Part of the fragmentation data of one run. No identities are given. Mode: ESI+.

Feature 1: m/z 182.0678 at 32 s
136.0744[999]
165.0532[820]
123.0428[265]
119.0473[137]
147.0421[105]
137.0770[53]
166.0564[42]
91.0533[30]
95.0482[27]

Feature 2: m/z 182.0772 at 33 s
136.0739[999]
165.0525[839]
182.0800[502]
123.0429[303]
119.0480[183]
147.0433[144]
137.0779[63]
166.0573[47]
91.0530[43]
95.0482[21]

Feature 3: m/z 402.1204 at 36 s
402.1253[999]
122.0701[444]
123.0772[163]
315.0925[120]
243.0861[71]
110.0691[55]
115.0229[55]
132.1005[50]
281.1133[48]
167.0955[45]
204.0657[38]
149.0916[35]
343.0169[31]
139.1063[31]
237.0914[31]
221.1298[30]
122.9945[26]
253.1138[26]
138.0482[25]
249.1332[25]
176.1062[24]
223.1612[24]

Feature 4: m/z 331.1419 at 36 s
138.0892[999]
182.0808[375]
331.1456[267]
139.0953[187]
110.0956[139]
136.0776[106]
165.0512[89]
94.0377[86]
132.1017[70]
156.1038[69]
287.0850[59]
115.0808[53]
129.0452[50]
242.0347[48]
313.1169[45]
123.0442[44]
199.0629[42]
329.1479[42]
215.1049[41]
192.0447[39]
178.1084[37]
194.0555[37]

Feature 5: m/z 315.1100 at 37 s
315.1094[999]
251.0967[776]
122.0683[541]
269.1071[401]
210.0675[348]
139.0962[250]
252.0923[205]
220.0777[195]
221.1325[140]
163.0938[103]
175.1095[98]
167.0923[95]
185.0489[95]
270.1194[95]
86.9145[93]
165.0540[88]
179.0467[88]
292.9285[85]
313.2305[85]
301.9486[83]
138.0827[80]
182.0790[80]

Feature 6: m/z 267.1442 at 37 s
267.1432[999]
152.0540[652]
137.0436[381]
122.0709[262]
124.0826[178]
110.0723[169]
237.1340[155]
239.1469[138]
123.0777[121]
167.0964[119]
136.0428[116]
81.0423[113]
212.0388[96]
165.0757[93]
182.0773[93]
135.0654[90]
161.0788[85]
137.9610[82]
179.1142[82]
240.1456[79]
221.1418[76]
136.0638[71]

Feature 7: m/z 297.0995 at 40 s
297.1004[999]
122.0699[568]
132.1011[105]
123.0743[102]
235.0466[71]
122.0388[61]
278.1526[57]
174.1037[55]
126.0318[48]
145.0087[48]
293.0639[46]
279.1005[44]
251.0530[43]
271.1063[43]
279.0665[43]
234.1093[41]
165.0495[40]
205.0546[40]
221.0893[38]
269.1024[38]
130.9994[37]
260.1387[37]

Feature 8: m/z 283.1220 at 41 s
152.0554[999]
132.0998[367]
133.1058[188]
144.0434[98]
265.1201[78]
135.0260[72]
126.0318[65]
122.0787[58]
253.1231[58]
89.0601[56]
193.0664[54]
199.0949[52]
223.0969[51]
245.0049[51]
153.0339[45]
185.0987[43]
209.0497[43]
114.0530[42]
139.0715[42]
140.0898[42]
207.0492[42]
151.0562[40]

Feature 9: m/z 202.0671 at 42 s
167.0912[999]
115.0189[528]
120.0093[326]
144.0460[324]
123.0765[321]
122.0694[307]
110.0699[238]
118.0544[187]
139.0965[160]
149.0811[146]
81.0431[139]
112.0517[100]
154.0406[95]
82.0533[81]
191.1302[72]
145.0554[69]
75.0311[65]
104.9971[65]
122.0291[62]
148.0353[62]
114.0141[58]
156.0431[56]

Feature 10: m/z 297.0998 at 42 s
297.0984[999]
122.0695[480]
123.0742[118]
269.1074[65]
205.1438[57]
81.0419[54]
233.0826[49]
221.0849[41]
255.1112[37]
270.1106[31]
113.0402[29]
277.1410[29]
189.0626[27]
210.0663[27]
161.0817[26]
166.0800[26]
132.1088[25]
162.1011[24]
184.0831[23]
193.0976[23]
121.9542[22]
135.0479[22]

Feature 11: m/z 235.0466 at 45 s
207.0528[999]
235.0476[846]
189.0421[575]
225.0634[274]
163.0231[261]
145.0166[183]
190.0499[146]
118.9994[103]
139.0963[83]
167.9812[80]
187.0271[80]
182.0355[78]
100.9885[75]
216.0314[70]
98.9724[68]
207.9994[65]
118.9825[53]
177.0502[53]
193.0039[48]
146.0150[43]

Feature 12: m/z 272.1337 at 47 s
212.1004[999]
272.1329[595]
166.0973[128]
255.0995[87]
230.1279[79]
254.1084[79]
262.1220[65]
203.1299[63]
123.0791[59]
115.0722[53]
98.0297[51]
229.1417[49]
207.0159[45]
137.0439[43]
208.0947[43]
255.1343[43]
86.0942[41]
159.0291[41]
198.0897[41]
219.0001[39]
221.0303[37]
253.0205[37]

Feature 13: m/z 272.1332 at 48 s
212.0999[999]
272.1340[841]
229.1310[564]
166.0979[313]
249.9160[166]
142.0849[158]
270.2797[141]
226.1288[119]
215.7708[116]
96.0779[93]
250.1048[90]
270.1311[90]
213.1063[85]
230.1276[76]
129.0503[73]
138.0879[73]
174.9027[73]
210.1074[71]
153.0602[68]
238.0715[68]
244.9679[68]
130.0491[65]

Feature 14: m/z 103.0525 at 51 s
103.0527[999]
77.0384[77]
95.0464[39]
84.9550[23]

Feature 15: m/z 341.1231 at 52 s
341.1265[999]
260.1034[139]
123.0784[135]
133.0516[123]
139.0971[113]
331.2241[110]
115.0207[101]
289.1179[101]
174.1005[95]
110.0694[72]
154.0378[72]
219.0182[69]
180.1425[63]
162.0894[60]
120.0690[57]
142.0402[57]
153.0347[57]
296.1987[54]

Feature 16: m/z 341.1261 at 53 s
341.1237[999]
123.0820[248]
122.0696[231]
138.0931[215]
175.0429[154]
156.0793[127]
209.0854[117]
167.0668[104]
115.0198[94]
125.0033[94]
200.9097[90]
160.0598[87]
176.0984[87]
235.0474[87]
315.8755[87]
331.2089[84]
101.0406[80]
320.0164[80]
192.0651[74]
83.0463[70]
234.0852[70]
253.1087[70]

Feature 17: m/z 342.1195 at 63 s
324.1028[999]
342.1204[849]
123.0759[399]
139.0949[314]
122.0719[296]
296.1106[239]
325.1129[230]
323.0196[216]
175.0418[206]
278.1027[206]
299.1469[206]
163.0579[188]
209.1315[174]
142.0430[169]
205.0333[159]
250.1395[159]
270.9953[150]
306.0957[145]
216.9925[141]
231.0870[141]
268.0695[136]
301.0548[136]

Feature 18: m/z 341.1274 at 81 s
341.1262[999]
324.1067[457]
306.0977[323]
278.0989[287]
122.0692[152]
279.0925[95]
186.0921[94]
175.0500[92]
81.0423[87]
150.0329[78]
170.0693[78]
115.0173[71]
120.0792[71]
87.0304[67]
167.0914[67]
123.0763[65]
296.1136[62]
123.1179[57]
260.0911[55]
174.0969[54]
170.0419[51]
125.0882[49]

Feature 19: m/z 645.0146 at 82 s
645.0069[999]
643.2520[365]
437.9769[298]
547.6069[298]
319.1103[283]
464.1102[268]
532.8906[254]
312.9882[239]
385.8560[231]
340.9023[224]
588.8612[194]
574.2542[179]
467.1544[172]
600.1152[172]
359.0327[164]
437.1379[142]
598.6822[142]
495.1535[134]
575.3062[134]
547.7965[127]

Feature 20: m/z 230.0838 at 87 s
185.0250[999]
173.0784[723]
125.0042[374]
161.9721[300]
197.0865[244]
131.9498[171]
209.0191[171]
128.9515[162]
188.9676[130]
207.0184[130]

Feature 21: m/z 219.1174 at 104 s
191.0169[999]
217.1029[917]
189.0079[524]
75.0628[475]
149.0386[442]
189.0385[426]
201.1468[426]
144.0985[328]
168.9155[328]
178.9231[311]
191.0541[295]
132.9402[278]
149.0060[262]
158.9137[262]

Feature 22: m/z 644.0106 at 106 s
644.0153[999]
463.8848[106]
467.2595[77]
127.0387[67]
146.0594[65]
502.4390[65]
300.8541[62]
461.7870[62]
423.3356[58]
464.9728[58]
538.8577[54]
289.9327[50]
539.8690[50]
268.0000[48]
379.3884[48]
632.8312[48]
610.7115[46]
358.2612[44]
602.2645[44]
331.0078[40]
335.8753[40]
356.2180[37]

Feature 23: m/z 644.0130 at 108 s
644.0167[999]
292.9654[110]
354.8579[108]
244.9872[75]
210.9796[73]
527.4099[66]
493.3024[61]
641.0088[61]
431.9403[59]
616.4595[59]
405.8064[54]
603.0145[54]
370.1553[49]
526.3167[49]
373.0011[47]
514.4421[47]
583.8812[45]
168.9748[42]
470.8255[42]
541.1260[42]
364.9393[38]

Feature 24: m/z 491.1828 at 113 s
315.1465[999]
176.0433[182]
317.1380[137]
474.1768[131]
427.3483[113]
242.8293[110]
352.9579[110]
130.0536[107]
298.1468[98]
465.4260[98]
343.2112[89]
438.4620[89]
177.0507[86]
154.0371[78]
316.1600[78]
315.0803[75]
277.9445[72]
175.1391[69]
333.0105[69]
346.1559[69]
377.7496[69]
144.0778[66]

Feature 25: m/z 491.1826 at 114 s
315.1453[999]
176.0463[192]
125.0047[181]
316.1495[172]
473.1720[104]
270.0933[98]
317.1451[96]
224.0963[89]
345.4153[85]
332.9395[81]
170.0658[65]
130.0615[63]
177.0361[63]
319.1184[63]
222.0976[61]
259.8215[61]
141.0630[59]
278.9029[59]
334.0661[59]
176.9708[57]
248.1444[54]
424.1487[52]

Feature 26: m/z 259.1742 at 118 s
259.1780[999]
200.1229[185]
158.0936[159]
175.1149[114]
241.0364[105]
85.0335[90]
257.2689[80]
242.1052[75]
204.9159[71]
231.8685[71]
84.0781[69]
196.9327[69]
185.0274[67]
207.0995[67]
217.1490[62]
257.0763[60]
116.0515[58]
85.0635[56]
115.0854[56]
209.9546[56]
223.0400[56]
88.0196[52]

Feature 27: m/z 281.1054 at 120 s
123.0773[999]
281.1045[989]
124.0843[515]
110.0706[198]
122.0697[91]
253.1093[89]
221.1364[57]
165.0754[50]
251.1181[47]
233.0884[37]
188.0692[36]
144.0474[34]
223.0998[32]
111.8787[30]
81.0451[27]
268.2585[27]
204.1094[23]
221.0950[23]
137.0763[20]

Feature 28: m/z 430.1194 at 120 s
430.1204[999]
122.0700[309]
123.0769[171]
388.0058[112]
205.0945[105]
253.1126[99]
227.0784[94]
243.0436[90]
315.1019[83]
124.0828[79]
188.0669[79]
406.1015[72]
167.0896[68]
271.0925[68]
282.9723[66]
245.0589[64]
110.0699[55]
125.0001[53]
219.1240[53]
164.1054[50]
204.1127[50]
262.0526[50]

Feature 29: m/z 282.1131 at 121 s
123.0781[999]
124.0848[709]
110.0696[328]
282.1133[233]
253.1098[104]
221.1375[95]
122.0699[62]
254.1138[56]
144.0480[50]
249.1353[42]
204.1108[36]
137.0823[33]
125.0875[33]
111.0706[28]
139.0968[25]
222.1432[21]
223.1003[21]
252.1224[20]

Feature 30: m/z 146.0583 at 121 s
146.0584[999]
118.0644[714]
119.0679[119]
122.0127[55]

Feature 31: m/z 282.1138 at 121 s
123.0775[999]
124.0851[903]
110.0700[556]
282.1127[317]
253.1099[138]
221.1376[124]
125.0883[85]
137.0815[68]
254.1173[57]
249.1319[40]
122.0710[32]
139.0964[31]
144.0453[30]
223.0998[27]
111.0697[27]
204.1100[24]
222.1400[23]
165.0748[22]

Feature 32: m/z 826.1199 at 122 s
622.0282[999]
205.0935[327]
188.0689[190]
623.0339[145]
146.0581[79]
540.0101[56]
624.0372[40]
206.0979[39]
331.9502[29]
477.9923[27]
189.0729[26]
455.9862[22]
558.0082[20]

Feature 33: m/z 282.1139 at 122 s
123.0775[999]
124.0852[997]
110.0695[538]
282.1131[284]
253.1105[159]
221.1391[139]
254.1162[83]
125.0888[70]
249.1334[45]
111.0716[37]
137.0789[35]
144.0462[32]
122.0703[29]
204.1119[28]
139.0971[24]

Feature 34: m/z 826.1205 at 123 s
622.0297[999]
205.0951[333]
188.0694[245]
623.0311[104]
206.0968[53]
146.0578[46]
477.9872[38]
539.9966[32]
144.0782[29]
189.0744[26]
624.0358[24]
475.9893[21]
159.0881[21]

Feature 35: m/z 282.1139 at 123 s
124.0850[999]
123.0776[931]
110.0699[552]
282.1129[257]
221.1379[148]
253.1105[146]
125.0875[80]
254.1160[75]
111.0730[43]
137.0804[42]
249.1311[38]
144.0457[37]
222.1413[29]
223.0998[27]
204.1120[27]
139.0979[20]

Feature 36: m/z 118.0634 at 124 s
118.0636[999]
91.0562[60]

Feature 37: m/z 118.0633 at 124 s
118.0633[999]
91.0521[90]
115.0514[23]

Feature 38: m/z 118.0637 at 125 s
118.0636[999]
91.0542[97]
90.0462[29]

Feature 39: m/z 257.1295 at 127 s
86.0581[999]
257.1292[323]
212.0699[231]
213.0737[149]
84.0826[74]
87.0544[70]
224.9511[68]
174.9902[63]
171.0876[61]
201.0709[59]
196.1437[55]
212.8771[53]
189.0724[51]
98.0590[49]
223.0494[45]
175.1234[39]
234.0351[37]
126.0000[33]
212.0389[31]

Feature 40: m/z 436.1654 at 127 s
436.1621[999]
122.0697[582]
123.0778[249]
139.0925[164]
325.1324[146]
253.1080[90]
319.0080[70]
219.0650[62]
152.0721[56]
231.0637[56]
326.1414[53]
115.0212[51]
146.0627[51]
221.1353[51]
100.0772[49]
124.0874[49]
141.9934[47]
228.0884[47]
287.1080[47]
358.2315[47]
419.1570[47]
434.1490[47]

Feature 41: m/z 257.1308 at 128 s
86.0588[999]
212.0714[439]
257.1275[129]
166.0592[70]
254.0092[68]
213.0827[56]
246.0611[48]
141.0480[42]
196.0364[40]
130.9984[37]
142.9538[37]
184.8811[37]
126.0822[35]
239.1543[35]
232.0474[33]
214.0643[32]
238.0278[32]
201.0800[29]
180.0764[25]
167.1302[24]
240.0886[24]
161.0387[23]

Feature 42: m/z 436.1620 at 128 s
436.1658[999]
122.0703[377]
123.0746[139]
139.0953[108]
167.0906[97]
325.1331[45]
377.9887[37]
115.0157[37]
204.1174[37]
299.0943[32]
154.0451[30]
273.0200[30]
137.0776[28]
307.9979[26]
411.8522[25]
138.0546[24]
346.1304[24]
211.9132[23]
141.9904[22]
417.0237[22]
177.1154[22]
201.1097[22]

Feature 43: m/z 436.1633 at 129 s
436.1641[999]
122.0699[440]
115.0197[53]
123.0739[44]
139.0958[43]
234.0575[36]
124.0869[35]
364.0820[34]
99.1250[29]
132.0480[29]
203.1013[27]
372.2383[27]
205.1145[27]
359.0403[25]
392.1465[25]
408.1928[24]
249.1397[23]
350.1211[23]
114.0373[22]
201.0222[22]
287.8124[22]
185.0690[20]

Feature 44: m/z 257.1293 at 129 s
86.0592[999]
212.0725[325]
257.1288[237]
87.0608[151]
186.1015[120]
236.0780[102]
187.0817[86]
159.9810[81]
239.1435[70]
211.0612[68]
212.9921[66]
153.0641[61]
201.0601[61]
162.0531[56]
118.0305[50]
219.2045[47]
213.0586[41]
154.0304[38]

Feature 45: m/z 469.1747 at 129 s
469.1734[999]
122.0696[442]
123.0749[112]
451.1657[70]
139.0967[56]
132.0403[52]
124.0830[50]
115.0125[48]
277.1044[45]
155.0332[40]
193.0298[40]
320.1074[33]
442.8962[32]
81.0434[31]
315.1440[31]
167.0687[30]
291.0585[30]
450.8390[29]
125.0062[28]
142.9338[28]
149.0836[28]
283.1276[28]

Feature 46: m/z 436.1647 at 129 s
436.1646[999]
122.0696[412]
123.0761[65]
325.1269[36]
167.0896[30]
150.0670[27]
124.0864[24]
270.0834[20]
406.1692[20]
174.0979[18]
139.1000[17]
253.0970[17]
115.0201[15]
245.0590[15]
410.1018[15]
249.1296[14]
119.0851[13]
408.1807[13]
144.8697[13]
223.0894[13]
283.1248[13]
217.0877[12]

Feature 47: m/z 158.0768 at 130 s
131.0622[999]
94.0400[602]
139.0965[130]
125.0028[55]
105.0391[45]
96.0546[40]
127.0465[36]
126.0119[35]
130.0538[34]
132.0642[32]
95.0447[31]
99.0889[23]
77.0204[22]
133.0585[21]

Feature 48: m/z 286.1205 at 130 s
241.0641[999]
115.0491[888]
286.1170[123]
242.0670[122]
159.0207[106]
88.0201[77]
127.0197[73]
116.0670[71]
124.0830[57]
128.0230[49]
160.0244[44]
211.1133[44]
125.0069[38]
243.0544[38]
267.0803[33]
155.0779[31]
170.9926[30]
239.0244[29]
266.1397[29]
235.0368[27]
110.0561[26]
112.0761[26]

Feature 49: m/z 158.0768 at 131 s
131.0623[999]
94.0401[514]
139.0967[121]
105.0393[60]
126.0124[56]
125.0038[49]
132.0651[45]
127.0473[27]
130.0547[27]
133.0586[27]
96.0567[26]
95.0445[23]
136.0489[20]

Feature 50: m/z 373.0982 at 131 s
373.0977[999]
123.0779[250]
281.1037[214]
253.1104[130]
122.0710[103]
167.0927[73]
110.0708[61]
314.0828[59]
191.1264[57]
124.0845[55]
254.1134[53]
137.0806[51]
139.0964[50]
282.1021[46]
205.1184[38]
219.1238[31]
315.0768[31]
189.1112[29]
204.1065[26]
223.1001[26]
283.1032[26]
214.0641[26]

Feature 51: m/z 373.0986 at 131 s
373.0975[999]
281.1058[213]
253.1069[115]
123.0775[100]
122.0693[64]
314.0825[59]
139.0951[39]
282.1083[33]
115.0181[32]
110.0695[30]
254.1083[25]
223.1025[24]
189.1105[23]
219.1231[22]
283.1031[20]
249.1275[18]
315.0851[17]
124.0801[17]
221.1416[17]
280.9946[17]
250.1418[16]
146.0523[14]

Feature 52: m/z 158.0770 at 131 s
131.0620[999]
94.0399[665]
139.0988[143]
125.0027[55]
126.0112[55]
95.0451[52]
96.0541[44]
130.0544[34]
133.0558[34]
105.0404[23]
132.0608[23]
99.0909[20]
136.0508[20]

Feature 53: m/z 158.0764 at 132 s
131.0619[999]
94.0397[744]
139.0986[146]
95.0440[64]
148.0553[47]
132.0654[46]
96.0535[44]
133.0571[39]
105.0402[37]
139.0473[33]
126.0083[31]
128.0818[28]
100.0181[24]
125.0039[22]

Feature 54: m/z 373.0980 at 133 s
373.0982[999]
281.1038[268]
123.0777[260]
253.1087[244]
314.0861[147]
124.0847[108]
122.0688[92]
110.0686[74]
137.0809[74]
144.0495[54]
219.1228[50]
254.1101[47]
206.1169[43]
282.0978[40]
175.1044[37]
139.0967[33]
100.0622[30]
319.8150[28]
94.0416[27]
122.0410[27]
223.1059[27]
129.0134[27]

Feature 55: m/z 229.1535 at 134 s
116.0680[999]
86.0948[687]
112.0458[108]
186.9454[108]
117.0047[101]
139.0503[97]
100.0378[93]
140.0004[90]
193.0472[86]
223.9491[79]
145.9311[65]
192.9112[65]

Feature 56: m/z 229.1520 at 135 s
116.0674[999]
229.1520[846]
86.0945[278]
163.9385[103]
170.0261[76]
112.0367[73]
141.9570[73]
221.0628[73]
97.9916[71]
202.0904[71]
105.9345[68]
114.9755[68]
205.9614[65]
172.0661[60]
181.9433[57]
183.1511[57]
142.0876[54]
208.0449[54]
148.0844[44]

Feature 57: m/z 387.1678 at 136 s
315.1476[999]
176.0470[341]
316.1472[138]
125.0055[135]
270.0909[122]
317.1467[106]
385.2071[88]
271.1014[76]
279.1113[74]
369.1661[72]
271.8011[63]
387.1665[61]
253.1024[52]
342.0931[52]
138.0902[51]
224.0942[51]
98.0830[50]
156.0671[49]
351.1355[49]
328.9599[48]
367.1516[48]
125.0831[46]

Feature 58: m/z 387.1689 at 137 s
315.1470[999]
176.0462[193]
125.0047[143]
316.1545[125]
385.1895[124]
340.1302[113]
387.1639[89]
270.0928[79]
138.0922[67]
385.1606[63]
224.0979[52]
117.0512[44]
241.0928[43]
317.1396[41]
124.0750[39]
251.1148[39]
279.1109[39]
342.1032[38]
144.0760[36]
369.1504[36]
324.1818[34]
185.0614[33]

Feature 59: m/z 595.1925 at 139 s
595.1928[999]
314.0870[455]
123.0766[381]
124.0832[288]
253.1085[197]
281.1068[191]
110.0709[179]
221.1388[167]
282.1114[145]
122.0718[121]
281.0823[91]
251.1069[87]
315.1750[83]
137.0797[79]
89.0583[70]
233.1218[66]
163.1003[64]
168.0353[64]
265.0915[62]
485.9893[62]
492.9421[62]
204.0826[60]

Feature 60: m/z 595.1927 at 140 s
595.1920[999]
124.0857[399]
314.0893[372]
281.1069[208]
110.0704[152]
282.1110[139]
123.0795[106]
253.1046[66]
264.0987[65]
282.1443[65]
204.0822[56]
283.0907[56]
222.0834[55]
221.1353[54]
421.0272[53]
139.0997[49]
203.1256[46]
270.1479[45]
269.9902[44]
417.0261[43]
576.2161[42]
281.0773[39]

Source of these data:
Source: Homo sapiens
Instrument: maXis
Study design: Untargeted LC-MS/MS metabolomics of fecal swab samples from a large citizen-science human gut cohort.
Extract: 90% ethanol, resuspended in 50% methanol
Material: feces
Clinical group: unhealthy (not otherwise specified)
Data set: AmericanGut3K dataset
Repository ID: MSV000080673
